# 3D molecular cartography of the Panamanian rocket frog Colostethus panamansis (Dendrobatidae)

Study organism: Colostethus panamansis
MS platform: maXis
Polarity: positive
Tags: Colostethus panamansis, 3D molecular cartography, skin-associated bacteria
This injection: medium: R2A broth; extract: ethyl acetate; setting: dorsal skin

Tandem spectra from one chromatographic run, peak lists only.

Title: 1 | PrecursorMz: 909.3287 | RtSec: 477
M/Z,I
243.0493,1000
405.1153,815
225.0381,490
127.0470,188
98.9920,184
207.0224,173
261.0592,148
406.1188,147
226.0332,141
244.0386,98
423.1347,80
567.1797,76
109.0366,68
404.9982,55
585.1929,54
176.9788,54
531.6136,53
156.0839,50
583.2094,50
685.1553,48
145.0600,47
522.2017,45
494.0375,45
262.0700,44
405.2205,44
569.6339,44
752.4034,43
469.0031,42

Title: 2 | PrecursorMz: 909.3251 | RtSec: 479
M/Z,I
243.0459,1000
225.0348,820
405.1126,718
127.0484,230
423.1314,188
406.1275,114
261.0564,103
407.1223,93
238.1106,89
207.0245,87
226.0360,73
760.7915,63
99.0017,59
192.0326,52
244.0392,50
585.1454,50
245.0549,49
567.1790,49
471.8217,47
418.9132,45
602.9225,45
261.1153,44
557.4429,43
550.0910,42
370.1671,40
747.2532,40
109.0510,39
355.0988,39

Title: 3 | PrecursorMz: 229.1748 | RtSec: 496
M/Z,I
116.0802,1000
184.9695,164
117.0844,118
212.9730,98
202.9833,78
184.1232,69
124.0876,64
151.1008,62
167.1113,62
178.0777,58
150.0809,58
229.1778,57
166.0711,56
130.0793,55
110.0809,54
173.1086,46
136.1131,45
124.0260,42
167.1437,42
166.1071,41
196.1254,41
100.0827,40
115.0964,40
132.9371,40
175.1302,40
194.0625,39
116.1093,39
185.1349,39

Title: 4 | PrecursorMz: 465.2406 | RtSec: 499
M/Z,I
318.1566,1000
171.0916,502
205.1000,426
120.0899,330
143.0940,283
292.1512,261
129.1153,251
182.0953,210
249.1168,176
233.1484,168
319.1575,168
289.1940,151
247.1334,139
211.1163,138
261.1484,121
293.1327,116
213.1429,116
110.0800,115
166.0761,113
116.0798,110
130.0600,108
181.1129,104
300.1983,98
365.2132,93
183.1275,91
241.1039,90
102.0659,90
444.2444,90

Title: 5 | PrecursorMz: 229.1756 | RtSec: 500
M/Z,I
116.0806,1000
183.1277,740
181.1138,265
117.0875,185
125.0842,183
169.1115,160
137.1208,150
166.1315,81
163.1419,77
122.0788,77
155.1304,76
209.1067,60
158.9405,59
144.0821,59
201.1160,56
162.0695,56
175.1039,53
184.1310,53
215.1203,53
172.1136,52
163.1137,51
139.1083,51
181.0762,50
127.0956,50
140.1055,49
171.0155,49
173.1461,49
210.1217,48

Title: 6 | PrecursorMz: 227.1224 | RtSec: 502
M/Z,I
183.1285,1000
137.1183,800
116.0798,557
181.1126,445
125.0811,251
153.1130,181
137.0868,106
139.0951,96
182.1073,92
184.9772,76
108.0911,74
180.1495,74
164.1604,68
97.8701,64
178.1344,63
120.0883,61
184.1274,60
169.1178,56
163.1367,56
175.1034,55
110.0798,51
112.1250,51
127.1031,51
163.1053,51
167.9541,51
182.1713,50
183.0208,49
155.0711,48

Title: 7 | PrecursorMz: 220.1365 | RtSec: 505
M/Z,I
124.0869,1000
202.1248,593
184.1126,353
98.0303,335
125.0868,245
142.0932,218
95.0555,200
136.0991,167
116.0444,127
113.0665,119
166.1135,93
115.0620,90
107.0554,84
112.0881,82
195.0419,77
137.0346,76
209.1263,76
202.0916,75
114.0989,72
130.0953,72
96.0891,70
114.0652,69
119.0391,68
199.9425,67
188.0795,66
188.0255,64
123.8626,62
99.0807,60

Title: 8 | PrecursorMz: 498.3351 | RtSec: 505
M/Z,I
217.1366,1000
169.1112,561
141.1135,342
155.0953,110
183.1685,100
218.1410,94
136.0873,77
330.2284,66
116.0799,65
282.2094,65
231.1166,61
187.1223,60
170.1146,60
264.1937,60
227.1210,55
211.1583,47
182.1007,46
284.1506,46
229.1401,45
199.1277,45
498.3357,44
316.1743,44
286.1658,43
213.1376,38
173.1024,38
201.1385,36
245.0911,35
279.1582,34

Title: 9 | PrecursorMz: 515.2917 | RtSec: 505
M/Z,I
287.1245,1000
172.0870,515
270.0931,332
201.1414,230
269.1119,196
155.0583,187
230.0997,180
127.0960,160
252.0863,141
288.1287,137
215.1284,136
229.1699,136
185.1056,132
127.0604,128
116.0810,126
136.0877,122
337.1787,121
141.1130,114
173.1048,114
198.1073,114
189.1057,111
187.0876,108
355.1920,106
242.0984,104
213.1061,103
227.1216,102
173.0886,100
252.1194,95

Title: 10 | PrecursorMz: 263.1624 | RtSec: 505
M/Z,I
120.0906,1000
116.0796,297
103.0659,127
154.0621,54
201.1262,53
167.0954,52
107.0672,48
215.0965,46
181.0825,45
182.0748,44
121.0933,43
156.0909,42
197.1451,39
120.1228,39
185.0950,38
203.1051,35
222.1308,35
157.0735,34
189.1520,34
112.0274,34
194.1416,34
170.0735,33
173.1271,32
123.0916,30

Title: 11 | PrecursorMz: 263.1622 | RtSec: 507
M/Z,I
120.0909,1000
103.0610,170
116.0829,154
234.1141,92
107.0627,92
162.0683,90
141.0732,72
188.0923,63
153.0316,58
178.0903,57
222.1800,53
107.0883,48
118.0652,47
121.0911,47
163.0642,45
257.1201,45
110.1002,45
162.0383,44
248.9708,44
188.1350,42
201.1402,41
114.0755,40
202.1229,39
106.0755,39
144.0824,39
226.0090,39
127.0418,38
227.1184,38

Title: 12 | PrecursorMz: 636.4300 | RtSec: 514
M/Z,I
212.1216,1000
327.1944,898
636.4274,519
197.1445,326
230.1334,154
310.1696,136
184.1245,135
213.1194,126
169.1482,120
328.1977,115
310.2392,112
521.3507,110
183.1646,88
440.2883,79
211.1623,74
196.0762,57
537.3533,56
195.0942,54
292.2274,47
325.2177,46
407.2998,45
167.0962,45
116.0797,42
409.2406,36
422.2798,34
214.1229,31
171.0903,31
493.3611,31

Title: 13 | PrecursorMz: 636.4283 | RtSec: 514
M/Z,I
212.1211,1000
327.1952,729
636.4283,561
197.1446,352
230.1336,175
169.1475,145
328.1987,138
184.1243,109
211.1623,105
213.1069,103
310.2372,101
537.3536,100
521.3547,97
183.1661,90
310.1691,89
440.2887,87
167.0958,81
292.2285,70
116.0803,65
522.3457,48
325.2151,48
195.0918,45
263.1622,43
407.3014,42
214.1072,40
198.1487,40
423.2770,39
224.0959,37

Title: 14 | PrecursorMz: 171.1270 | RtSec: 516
M/Z,I
169.0912,1000
115.0648,216
142.0770,104
168.0810,71
118.0785,53
152.0811,44
143.0844,43
128.0722,41
146.0761,37
158.0986,35
169.1289,33
135.0151,32
116.0686,31

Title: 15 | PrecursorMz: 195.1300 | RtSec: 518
M/Z,I
195.1299,1000
98.0668,646
99.0709,58
139.1014,58
151.1393,53
149.1218,52
135.0563,49
123.1008,43
107.0609,42
141.0782,36
193.1129,36
176.0482,36
98.0071,31
110.0719,30
124.1011,26
166.1038,25
134.1101,22
131.0544,20
149.0437,20
149.1036,20
188.9964,20

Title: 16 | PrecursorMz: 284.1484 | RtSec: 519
M/Z,I
116.0805,1000
173.1092,515
141.0785,250
169.0756,133
154.1003,94
96.0500,80
113.0799,78
114.0626,72
174.1103,67
157.0728,62
120.0948,54
183.0977,53
238.1265,53
159.1053,52
140.0758,50
239.1380,48
201.1216,47
113.0485,45
170.0573,44
229.1164,41
95.0689,40
195.1187,40
141.0319,40
94.9560,39
205.1490,38
227.1223,38
116.8839,37
153.0788,37

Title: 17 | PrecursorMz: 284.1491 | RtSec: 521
M/Z,I
116.0806,1000
173.1074,624
183.1290,388
141.0774,138
169.0778,98
240.1886,90
138.1028,83
204.1203,66
166.1331,64
180.0622,63
136.1222,62
96.0517,56
127.0938,55
241.1712,55
202.0821,54
116.1473,53
128.0819,51
195.0916,49
194.1643,49
227.1223,49
247.1626,49
126.0623,48
144.0649,48
244.1509,48
114.1042,47
155.1286,47
169.1070,46
134.0185,46

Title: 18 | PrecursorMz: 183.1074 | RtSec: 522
M/Z,I
183.1074,1000
115.0630,184
142.0759,80
168.0849,76
129.0806,19
169.0878,15
156.0947,14
140.0620,14
128.0721,11
167.0758,10
141.0676,9
116.0678,7
157.0931,7
170.0766,7
148.9518,7
127.0994,6
143.0844,6

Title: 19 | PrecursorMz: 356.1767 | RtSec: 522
M/Z,I
181.1132,1000
116.0801,435
167.0939,274
173.1057,227
148.0747,216
227.1211,206
209.1110,204
182.1179,200
130.0593,190
245.1312,185
195.0944,167
102.0634,107
244.1174,106
210.1019,104
208.0765,100
120.0921,98
215.1318,98
136.0847,96
164.0849,90
195.1333,90
191.0919,87
138.0719,85
213.1081,84
239.0958,75
292.1319,72
165.1591,71
240.1199,71
139.0996,70

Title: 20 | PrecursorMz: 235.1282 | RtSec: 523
M/Z,I
120.0893,1000
144.0913,184
160.0892,151
162.1065,148
207.1306,107
105.0768,97
145.0979,97
157.1023,82
178.1149,81
119.0799,76
120.1215,67
121.0917,65
167.0676,59
198.1351,59
171.0488,57
184.0601,56
134.1223,53
143.0819,50
235.1287,50
134.1101,48
103.0646,47
110.0730,47
95.0525,45
208.1334,44
221.0855,44
104.0605,42
107.0566,39
113.0476,39

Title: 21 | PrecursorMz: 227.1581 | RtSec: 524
M/Z,I
227.1587,1000
183.1049,433
114.1005,294
199.1604,259
182.1325,163
115.1050,136
170.0881,134
136.1250,123
183.1332,108
149.1221,98
168.0821,93
143.0979,86
194.9591,82
116.0813,81
153.1184,80
112.0578,80
154.1536,79
181.1072,72
182.0966,71
137.1182,67
146.0745,66
117.0891,58
209.1446,56
136.9364,55
203.1713,52
181.1439,52
166.1346,51
104.0609,50

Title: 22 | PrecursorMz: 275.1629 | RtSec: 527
M/Z,I
120.0918,1000
132.0918,438
231.1317,366
152.0832,181
178.1060,171
275.1637,145
121.0944,117
166.0998,116
186.1074,110
146.0702,109
150.0993,95
194.0942,89
130.0744,83
229.1525,75
146.1041,66
103.0611,65
213.1155,58
188.0957,55
110.0810,52
128.0820,51
159.1313,50
133.0986,48
158.0719,47
211.0990,46
120.0615,46
256.1696,45
127.0501,43
213.0707,43

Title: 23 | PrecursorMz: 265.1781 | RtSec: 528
M/Z,I
120.0908,1000
103.0612,252
221.1268,102
247.1292,78
117.0851,74
121.0925,74
203.1393,72
154.1037,67
167.1297,67
203.1135,67
102.0551,65
172.0806,63
139.0728,58
231.0754,57
246.2205,56
151.1399,55
220.1173,55
104.0662,54
158.0777,53
210.1041,52
262.1503,49
222.1794,48
165.1121,48
240.0814,48
153.0825,47
207.0368,47
223.0343,47
166.0905,46

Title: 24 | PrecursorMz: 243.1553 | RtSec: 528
M/Z,I
197.1462,1000
151.1364,406
243.1520,282
129.0781,185
95.0671,145
156.0903,103
130.0788,97
134.1057,97
198.1552,95
155.0886,86
130.0996,77
207.1053,74
110.0687,71
166.9929,70
141.0761,69
183.1362,57
135.0399,56
96.0921,53
199.1624,52
108.0829,52
180.1289,50
184.0922,50
107.0586,47
147.0963,46
131.1072,46
133.0678,45
149.1211,45
152.1358,44

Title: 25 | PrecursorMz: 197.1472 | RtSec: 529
M/Z,I
154.0878,1000
197.1460,538
124.1240,284
169.1492,226
153.0797,152
182.0988,133
152.1209,125
100.0822,121
180.1217,84
155.0894,74
126.0887,70
141.1524,68

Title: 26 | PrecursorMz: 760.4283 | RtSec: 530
M/Z,I
760.4253,1000
645.3496,648
617.3523,631
385.1670,534
270.1310,386
498.2584,367
470.2675,358
532.2469,280
646.3459,228
417.2032,190
308.1553,180
618.3716,161
613.3552,156
344.2167,147
136.0887,143
204.0997,129
515.2390,127
452.2569,122
112.0554,121
344.1832,119
339.1623,118
534.2358,118
217.1633,115
205.1135,111
401.2106,110
367.1591,109
126.0675,104
227.1246,98

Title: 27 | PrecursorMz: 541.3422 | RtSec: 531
M/Z,I
455.2531,1000
197.1450,508
213.1041,476
313.0929,466
243.1572,314
526.3405,297
340.2153,292
315.1590,274
245.1334,230
312.1786,229
456.2525,227
344.1711,208
183.1668,206
217.1719,200
116.0786,198
211.1606,191
187.1204,175
169.1499,173
266.1741,172
227.1521,170
315.1871,153
439.2862,149
358.1920,141
295.1479,135
536.3069,128
429.2718,126
189.1033,126
313.1883,124

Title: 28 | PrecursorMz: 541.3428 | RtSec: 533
M/Z,I
283.1505,1000
197.1495,246
229.1738,214
455.2547,172
213.1078,163
340.2249,133
183.1682,131
315.1695,118
265.1497,116
245.1336,113
215.1191,100
334.2233,96
185.1081,95
284.1275,90
188.0909,89
439.3032,89
198.1498,84
204.1538,84
142.0603,83
169.1481,83
412.2536,82
261.1564,75
166.1085,75
313.0970,75
212.1704,74
215.1640,70
523.2499,70
313.1647,69

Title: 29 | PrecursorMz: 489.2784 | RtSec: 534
M/Z,I
261.1471,1000
215.1371,323
227.1607,244
262.1516,243
120.0921,234
187.1394,135
181.1138,97
229.1225,91
183.1301,86
233.1482,83
228.1629,52
216.1409,36
243.1337,34
170.0871,32

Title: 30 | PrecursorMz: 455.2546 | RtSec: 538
M/Z,I
215.1590,1000
216.1652,172
136.0872,163
197.1467,137
211.1261,121
293.1894,114
116.0794,94
228.1516,93
169.1447,92
295.1548,90
213.0930,89
229.1397,89
265.1371,82
247.1762,82
251.1626,77
154.1059,75
229.1727,75
213.1386,74
213.1157,70
152.0936,67
166.1253,66
249.0896,66
134.0811,65
195.0918,63
209.1026,62
229.0808,61
173.0886,58
247.1210,58

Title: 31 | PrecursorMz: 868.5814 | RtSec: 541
M/Z,I
868.5787,1000
294.2092,34
622.0803,33
516.2805,31
866.5819,30
424.1876,27
406.1760,25
230.1358,24
437.2460,24
772.4012,23
383.2167,22
366.1667,21
175.0667,20
336.1801,19
751.3959,19
866.5177,19
270.1306,19
656.7133,19
466.2273,18
127.0504,18
835.9969,18
395.0013,17
444.2663,17
246.2004,17
292.1660,17
326.2111,17
499.3769,17
178.1060,17

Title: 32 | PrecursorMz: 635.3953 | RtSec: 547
M/Z,I
314.1987,1000
217.1378,525
315.1999,196
218.1421,112
209.1112,109
296.1896,91
181.1132,85
419.2720,80
195.1268,56
391.2720,52
199.1233,51
617.3760,47
217.0992,44
316.2031,43
427.2848,39
294.1984,38
211.1641,34
173.1078,33
247.1255,33
428.2856,33
213.1443,31
278.1711,31
489.3417,31

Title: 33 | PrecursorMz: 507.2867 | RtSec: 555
M/Z,I
265.1387,1000
267.1501,170
266.1425,141
152.0467,121
130.0985,63
289.1339,56
243.1540,55
170.0566,51
504.2639,47
116.0779,45
187.1227,44
240.1126,43
268.1601,40
130.0619,40
226.0528,39
474.7805,39
109.1216,39
317.1233,38
137.0489,37
279.1555,35
227.1335,35
167.0917,35
444.3701,34
111.0851,34
254.2166,34
153.0851,34
212.1112,33
374.1186,33

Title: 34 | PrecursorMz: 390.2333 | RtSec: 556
M/Z,I
390.2341,1000
293.1737,794
214.1152,299
196.1090,228
235.1249,204
260.1210,164
138.0636,161
294.1718,106
136.0905,102
292.2566,94
229.1160,85
277.1641,81
163.0885,79
211.1266,75
231.1306,70
174.0732,68
388.2737,66
236.1285,64
132.1107,64
114.0633,63
132.0804,63
140.0851,62
162.1059,61
215.1030,61
338.1319,61
261.1273,60
198.1545,57
346.1563,57

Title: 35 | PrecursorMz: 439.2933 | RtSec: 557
M/Z,I
116.0792,1000
183.1272,359
197.1467,288
211.1269,129
229.1767,129
184.1296,96
211.1626,93
225.1430,82
215.1621,58
213.1073,57
236.0859,51
239.1222,48
256.1060,48
129.0773,46
437.2535,45
296.2248,42
95.0805,40
361.0208,38
120.0928,37
268.1320,37
340.6761,37
198.1469,35
201.1738,34
338.2029,34
221.1072,34
185.0757,33
116.1125,32
183.1698,32

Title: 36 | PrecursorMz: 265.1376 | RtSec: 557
M/Z,I
182.0627,1000
134.0580,136
179.1036,136
183.0668,111
117.0756,99
165.0384,98
205.1210,97
248.1194,92
204.1062,90
107.0499,87
168.0530,77
175.1145,71
163.1340,65
222.1394,65
109.0625,65
150.0743,62
138.1072,60
204.0624,54
149.0879,53
186.0186,53
191.0983,53
205.0804,53
112.0830,52
220.2207,52
114.1412,51
247.1439,51
143.0388,50
194.0620,50

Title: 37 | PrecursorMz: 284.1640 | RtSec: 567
M/Z,I
130.0764,1000
170.0732,189
131.0770,126
132.0926,97
103.0636,86
159.1034,76
239.1026,48
111.0573,45
266.9846,43
185.0876,42
102.0634,41
184.0873,41
140.0812,40
174.0157,39
215.1075,39
103.0478,38
137.0350,38
193.1037,37
213.1872,36
177.0761,36
120.0635,35
194.1074,35
186.1466,35
126.1055,34
121.0837,34
159.0628,33
96.0895,33
112.0562,33

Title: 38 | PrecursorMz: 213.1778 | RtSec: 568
M/Z,I
140.1547,1000
114.1031,220
185.1818,175
98.0745,131
211.1644,121
138.0330,111
187.1398,110
141.1562,102
169.1587,101
136.1108,88
157.0815,87
116.9764,84
96.0903,80
118.0806,78
170.0798,75
148.0946,72
183.1628,71
101.0277,65
123.0885,64
144.0954,64
113.0411,64
168.1134,63
185.0903,61
128.0624,58
114.0506,57
170.1313,57
140.0860,55
165.0348,53

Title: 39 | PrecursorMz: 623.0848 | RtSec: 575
M/Z,I
623.0871,1000
540.0543,941
478.0318,323
558.0645,294
394.0051,168
476.0365,167
456.0270,159
414.0113,147
541.0551,101
331.9843,96
416.0082,87
351.9896,76
458.0223,56
289.9679,48
373.9988,48
287.9713,44
291.9663,42
479.0272,41
290.9524,38
329.9878,38

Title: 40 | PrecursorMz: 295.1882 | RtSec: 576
M/Z,I
295.1886,1000
196.1137,683
182.0953,557
137.0824,159
236.1216,136
163.0992,110
250.1846,102
138.0867,94
95.0935,90
278.1960,90
99.0275,86
239.1484,83
183.1096,79
232.0667,78
140.0823,75
204.1092,73
195.0435,73
188.1264,69
126.0484,68
216.0303,68
285.1790,67
127.0418,66
252.1707,66
183.0954,63
211.2184,63
174.0388,62
175.1213,60
248.1998,59

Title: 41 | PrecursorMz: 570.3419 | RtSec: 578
M/Z,I
263.1615,1000
360.2255,793
361.2249,276
264.1647,192
295.1878,189
265.2123,175
183.1302,65
195.1260,63
126.0641,49
166.1000,48
225.1364,47
308.1800,44
211.1304,40
362.2322,39
342.2068,35
265.1698,34
185.0828,33
333.2343,33
167.1244,31
288.2776,30

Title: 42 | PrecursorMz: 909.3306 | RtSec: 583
M/Z,I
243.0474,1000
405.1146,211
98.9923,142
261.0555,93
244.0508,86
225.0338,61
145.0599,52
567.1799,33

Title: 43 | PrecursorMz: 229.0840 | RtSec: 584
M/Z,I
212.0562,1000
158.0404,396
108.0540,109
213.0552,93
229.0858,85
125.0817,74
214.0529,46
159.0413,34
140.0592,32

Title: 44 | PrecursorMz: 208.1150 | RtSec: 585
M/Z,I
120.0907,1000
121.0960,125
103.0618,105
130.0727,40

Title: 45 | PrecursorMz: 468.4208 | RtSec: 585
M/Z,I
408.3949,1000
225.1803,390
468.4220,277
409.3996,272
141.1200,59
410.3993,52
197.1843,49
166.1025,41
409.4482,41
180.0780,40
252.1827,40
173.1125,40
226.1825,36
283.1581,34
184.2205,33
114.0977,33
451.2868,33
264.1775,32
243.2106,32
320.1776,31
97.0734,31
213.1599,31
326.1085,30

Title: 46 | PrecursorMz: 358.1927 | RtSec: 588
M/Z,I
197.1453,1000
134.0559,319
198.1480,128
116.0467,107
298.3019,96
124.0545,82
155.0939,75
241.0590,74
153.0835,73
173.1153,67
328.2865,66
268.0225,64
301.1234,62
214.0855,62
169.1205,59
247.1472,59
125.1166,57
230.1452,57
138.1379,56
173.1537,56
170.0696,55
196.1132,55
227.1578,55
109.0511,54
199.2396,54
116.0080,53
160.0948,52
136.0811,51

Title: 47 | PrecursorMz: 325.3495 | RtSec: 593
M/Z,I
308.3245,1000
309.3279,260
151.1285,129
325.3512,118
120.0949,112
149.1470,112
279.1214,100
114.0959,89
153.0658,87
166.1022,86
275.1583,75
283.1979,75
174.0732,71
254.2747,71
169.1368,67
285.1283,67
282.1067,66
146.1132,65
179.1048,65
110.0633,63
121.0382,59
163.1592,58
195.1538,58
310.3840,58
310.3384,57
202.1347,56
95.0944,54
159.0701,54

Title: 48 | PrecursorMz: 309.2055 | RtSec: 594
M/Z,I
120.0905,1000
114.0991,321
309.2084,287
166.0983,198
121.0936,169
196.1114,135
149.0801,99
118.1065,71
164.0613,67
179.1324,65
155.0518,62
180.0521,56
162.0270,55
173.0499,55
117.0666,55
272.1474,51
162.0769,50
125.0813,48
146.0742,47
176.0798,47
280.1565,47
151.1186,45
277.9006,45
178.1020,44
197.1110,43
209.0693,43
157.0733,42
189.1382,42

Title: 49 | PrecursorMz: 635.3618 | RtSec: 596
M/Z,I
329.1747,1000
330.1775,246
188.0840,103
182.0934,102
294.1635,80
327.1537,79
209.1475,59
247.1509,49
538.2567,44
316.3040,40
325.3531,40
389.1920,39
361.1947,39
412.1252,38
419.1577,38
173.1222,38
115.0976,37
130.0690,36
349.0211,36
288.1066,36
374.2152,36
217.0853,35
163.1598,35
326.1351,35
263.1778,35
292.0970,34
431.1149,34
183.0974,34

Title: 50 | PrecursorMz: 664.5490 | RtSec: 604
M/Z,I
523.5232,1000
524.5352,318
239.2548,144
622.0905,130
254.2693,118
277.1220,98
540.0593,95
255.0976,84
313.3034,84
466.2752,82
412.2055,74
211.2272,73
230.0919,72
152.0703,68
136.0988,64
225.1562,63
315.1849,63
95.0953,62
607.3141,61
158.9850,60
356.2668,60
620.2514,60
335.1867,58
608.2698,58
225.1943,58
191.0622,57
246.1238,57
375.2964,57

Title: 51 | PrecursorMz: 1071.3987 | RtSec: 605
M/Z,I
243.0482,1000
405.1161,430
567.1818,195
244.0510,113
261.0604,87
729.2375,87
373.1100,65
388.1470,55
386.1835,54
891.3350,52
589.1899,50
413.0331,49
941.2536,48
466.2068,47
187.1268,47
127.0571,46
307.1409,45
430.2835,45
543.2897,44
244.1494,44
273.9648,44
477.1996,44
956.4031,44
730.2784,43
274.1149,42
770.4530,42
810.1491,42
346.2159,42
